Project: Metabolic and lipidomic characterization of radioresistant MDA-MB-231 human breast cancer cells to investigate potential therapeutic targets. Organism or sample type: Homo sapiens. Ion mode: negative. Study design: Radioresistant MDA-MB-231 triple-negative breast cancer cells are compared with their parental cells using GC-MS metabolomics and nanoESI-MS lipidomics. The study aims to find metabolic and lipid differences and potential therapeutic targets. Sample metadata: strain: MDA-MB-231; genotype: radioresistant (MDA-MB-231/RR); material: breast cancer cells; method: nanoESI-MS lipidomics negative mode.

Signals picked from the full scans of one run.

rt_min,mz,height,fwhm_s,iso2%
0.48,585.3,1.5e4,2,-
0.48,594.3,1.2e4,1,-
0.48,747.6,9.1e3,3,-
0.48,535.2,1.2e4,1,-
0.48,586.0,9.7e3,7,-
0.48,760.2,9.0e3,9,-
0.49,584.2,1.2e4,9,-
0.49,610.1,7.8e3,2,-
0.50,562.1,1.1e4,8,-
0.50,610.9,8.1e3,10,-
0.50,748.6,7.7e3,11,-
0.50,808.2,8.3e3,9,-
0.50,608.6,8.9e3,15,-
0.50,582.8,8.7e3,4,-
0.50,807.9,8.0e3,18,-
0.51,610.8,8.5e3,20,-
0.51,787.3,9.8e3,10,-
0.51,559.1,7.9e3,4,-
0.51,537.1,1.5e4,6,-
0.51,586.9,1.0e4,4,-
0.51,593.9,8.0e3,2,-
0.51,535.9,7.5e3,13,-
0.51,584.9,1.9e4,8,-
0.51,594.4,1.1e4,4,-
0.52,594.2,1.2e4,11,-
0.52,536.6,1.0e4,1,-
0.53,789.1,8.9e3,6,-
0.53,564.0,1.2e4,1,-
0.53,566.2,9.3e3,10,-
0.53,612.1,7.6e3,15,-
0.53,565.0,1.5e4,3,-
0.53,787.2,9.6e3,1,-
0.53,564.3,1.4e4,3,-
0.53,786.6,1.3e4,1,-
0.53,607.0,8.2e3,12,-
0.53,747.6,8.1e3,2,-
0.53,785.4,8.0e3,1,-
0.54,760.3,9.5e3,12,-
0.54,561.1,9.4e3,7,-
0.54,608.9,8.7e3,5,-
0.54,562.9,2.0e4,1,-
0.54,583.1,8.4e3,12,-
0.54,561.1,9.8e3,13,-
0.54,585.2,1.8e4,3,-
0.54,608.1,8.8e3,5,-
0.55,747.7,8.3e3,2,-
0.55,582.5,7.8e3,8,-
0.55,786.2,1.7e4,10,-
0.55,537.1,1.5e4,8,-
0.55,787.8,8.1e3,4,-
0.55,785.8,1.5e4,6,-
0.55,788.7,1.2e4,5,-
0.55,536.2,7.5e3,6,-
0.56,807.7,8.6e3,10,-
0.56,565.0,1.4e4,6,-
0.56,885.6,1.2e4,4,-
0.56,562.3,1.0e4,7,-
0.56,586.0,9.2e3,1,-
0.56,760.5,1.1e4,4,-
0.56,747.6,8.3e3,3,-
0.56,558.9,8.9e3,2,-
0.56,534.5,8.1e3,2,-
0.57,586.8,1.2e4,9,-
0.57,582.9,8.1e3,9,-
0.57,885.6,1.2e4,3,-
0.57,587.2,9.0e3,3,-
0.57,535.1,1.1e4,10,-
0.57,584.5,1.7e4,9,-
0.57,585.2,1.6e4,2,-
0.58,564.5,1.2e4,2,-
0.58,563.1,2.3e4,6,-
0.58,760.1,9.4e3,7,-
0.58,610.0,8.8e3,6,-
0.58,807.7,8.1e3,20,-
0.59,594.1,1.1e4,4,-
0.59,562.2,1.3e4,11,-
0.60,807.4,7.6e3,3,-
0.60,747.6,1.0e4,3,-
0.60,559.0,8.5e3,10,-
0.60,609.0,7.8e3,6,-
0.60,538.1,7.5e3,7,-
0.60,787.7,1.0e4,5,-
0.60,584.8,1.8e4,11,-
0.60,564.4,1.4e4,14,-
0.61,586.6,1.1e4,15,-
0.61,563.0,1.9e4,4,-
0.61,536.1,7.6e3,5,-
0.61,788.1,1.2e4,7,-
0.61,586.0,1.1e4,6,-
0.61,536.5,9.9e3,2,-
0.61,789.5,8.1e3,6,-
0.62,566.1,1.0e4,9,-
0.62,788.4,1.5e4,16,-
0.62,564.4,1.4e4,1,-
0.62,564.7,1.6e4,15,-
0.63,536.8,1.4e4,2,-
0.63,584.5,1.6e4,4,-
0.63,786.3,1.6e4,12,-
0.63,587.0,1.1e4,10,-
0.63,610.2,7.7e3,12,-
0.63,609.0,1.1e4,5,-
0.64,586.6,8.5e3,6,-
0.64,787.3,1.1e4,8,-
0.64,760.2,9.7e3,13,-
0.64,563.9,1.1e4,1,-
0.64,587.5,8.0e3,1,-
0.64,594.2,1.1e4,6,-
0.64,564.2,1.5e4,5,-
0.65,747.6,8.2e3,2,-
0.65,608.6,8.5e3,3,-
0.65,564.7,1.2e4,1,-
0.65,584.0,9.7e3,4,-
0.65,565.7,7.6e3,3,-
0.66,563.1,2.2e4,4,-
0.66,789.4,8.6e3,10,-
0.66,785.3,1.0e4,2,-
0.66,536.1,8.2e3,5,-
0.67,563.8,1.2e4,4,-
0.67,759.9,8.2e3,5,-
0.67,787.3,1.2e4,19,-
0.67,609.1,8.1e3,5,-
0.67,747.6,8.1e3,2,-
0.67,785.7,1.4e4,11,-
0.68,537.3,1.3e4,1,-
0.68,747.6,8.1e3,2,-
0.68,566.1,8.7e3,8,-
0.69,585.3,1.5e4,2,-
0.69,608.7,7.7e3,5,-
0.69,807.6,8.2e3,1,-
0.69,563.0,2.3e4,5,-
0.70,584.1,9.9e3,3,-
0.70,536.3,8.9e3,8,-
0.70,536.3,7.8e3,3,-
0.70,785.4,9.0e3,2,-
0.70,760.4,9.1e3,3,-
0.70,558.8,8.9e3,10,-
0.70,534.8,8.5e3,1,-
0.71,786.7,1.4e4,11,-
0.71,785.9,1.5e4,3,-
0.71,561.5,8.9e3,18,-
0.71,561.6,7.5e3,5,-
0.72,885.6,1.5e4,13,-
0.72,747.8,1.0e4,1,-
0.72,585.0,1.9e4,9,-
0.72,564.2,1.6e4,4,-
0.72,535.1,1.2e4,15,-
0.72,786.2,1.7e4,14,-
0.72,536.6,1.2e4,2,-
0.73,537.2,1.5e4,2,-
0.73,594.2,1.3e4,9,-
0.73,564.7,1.0e4,1,-
0.73,787.7,9.5e3,9,-
0.73,788.4,1.5e4,11,-
0.73,583.4,7.7e3,4,-
0.73,565.1,1.5e4,7,-
0.73,582.8,8.7e3,17,-
0.74,562.2,1.1e4,2,-
0.74,585.9,1.2e4,8,-
0.74,561.0,9.8e3,22,-
0.74,594.4,1.0e4,3,-
0.74,583.1,9.3e3,8,-
0.75,537.0,1.5e4,9,-
0.75,565.4,1.2e4,2,-
0.75,564.0,1.3e4,2,-
0.75,785.3,8.0e3,3,-
0.75,747.6,9.8e3,5,-
0.75,584.6,1.6e4,1,-
0.75,612.8,7.6e3,3,-
0.76,564.6,9.4e3,1,-
0.76,559.0,7.9e3,4,-
0.76,761.0,7.9e3,3,-
0.76,596.2,7.5e3,8,-
0.76,885.6,1.2e4,5,-
0.76,562.0,8.9e3,11,-
0.76,563.0,2.3e4,3,-
0.76,610.2,8.2e3,12,-
0.77,566.2,9.7e3,8,-
0.77,586.5,9.3e3,9,-
0.77,534.7,8.7e3,1,-
0.77,536.0,7.7e3,14,-
0.77,584.9,1.9e4,7,-
0.77,785.2,7.5e3,2,-
0.77,808.0,9.3e3,19,-
0.77,788.6,1.3e4,4,-
0.77,760.2,1.0e4,13,-
0.78,562.0,9.0e3,1,-
0.79,608.8,9.0e3,6,-
0.79,808.2,8.6e3,12,-
0.79,584.4,1.5e4,2,-
0.80,606.9,7.7e3,11,-
0.80,563.0,2.2e4,5,-
0.80,582.9,8.2e3,2,-
0.81,807.7,8.4e3,11,-
0.81,886.6,7.7e3,8,-
0.81,788.4,1.4e4,11,-
0.81,785.4,9.0e3,1,-
0.81,611.2,7.7e3,11,-
0.81,562.1,9.1e3,8,-
0.82,594.2,1.3e4,6,-
0.82,587.2,9.1e3,1,-
